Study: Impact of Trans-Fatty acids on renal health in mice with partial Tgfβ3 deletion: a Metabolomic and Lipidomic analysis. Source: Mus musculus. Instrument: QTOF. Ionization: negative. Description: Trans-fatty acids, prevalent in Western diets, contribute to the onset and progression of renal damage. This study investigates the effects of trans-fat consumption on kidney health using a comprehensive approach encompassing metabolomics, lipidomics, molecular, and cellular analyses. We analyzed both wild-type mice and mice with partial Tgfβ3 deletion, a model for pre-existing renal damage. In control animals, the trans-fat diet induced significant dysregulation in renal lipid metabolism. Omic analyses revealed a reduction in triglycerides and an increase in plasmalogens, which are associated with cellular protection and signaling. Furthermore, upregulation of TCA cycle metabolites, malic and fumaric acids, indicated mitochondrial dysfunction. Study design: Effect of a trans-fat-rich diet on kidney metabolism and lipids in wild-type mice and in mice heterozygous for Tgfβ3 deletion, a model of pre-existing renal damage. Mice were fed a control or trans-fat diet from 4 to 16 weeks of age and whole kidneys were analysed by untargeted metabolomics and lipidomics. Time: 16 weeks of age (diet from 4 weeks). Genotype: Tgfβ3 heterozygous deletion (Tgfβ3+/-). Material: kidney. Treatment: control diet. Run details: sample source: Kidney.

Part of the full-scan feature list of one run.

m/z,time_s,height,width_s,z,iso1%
166.994,957,1.1e3,63,-,-
1002.523,957,9.3e2,31,-,-
991.566,958,1.2e3,36,-,-
949.163,958,1.1e3,113,-,-
244.973,958,9.6e2,28,-,-
846.455,958,9.5e2,15,-,-
882.594,958,9.3e2,7,-,-
963.141,959,1.5e3,137,-,-
139.891,959,1.1e3,76,-,-
976.520,959,1.1e3,45,-,-
187.941,959,9.8e2,42,-,-
152.980,959,9.6e2,50,-,-
956.965,960,9.4e2,28,-,-
871.572,961,2.1e3,23,-,-
818.586,961,1.9e3,40,-,-
1031.536,961,1.7e3,40,-,-
795.570,961,1.2e3,29,-,-
844.561,961,1.0e3,35,-,-
1001.525,961,1.0e3,41,-,-
86.954,961,9.8e2,11,-,-
680.057,963,3.1e3,339,-,-
201.897,963,1.1e3,50,-,-
801.473,964,1.6e3,8,-,-
711.541,964,1.5e3,22,-,-
980.128,964,1.4e3,120,-,-
1042.670,964,1.4e3,18,-,-
948.162,964,1.3e3,124,-,-
703.544,964,1.2e3,23,-,-
762.543,964,1.0e3,7,-,-
820.398,965,1.7e3,11,1,51
810.369,965,1.2e3,9,-,-
221.974,965,1.2e3,7,-,-
184.879,965,1.0e3,10,-,-
889.122,965,9.4e2,116,1,82
718.539,966,1.9e3,17,1,48
830.428,966,1.4e3,9,1,61
966.100,967,2.6e3,28,-,-
979.130,968,2.4e3,104,-,-
888.119,968,1.2e3,358,-,-
853.642,969,2.8e3,25,-,-
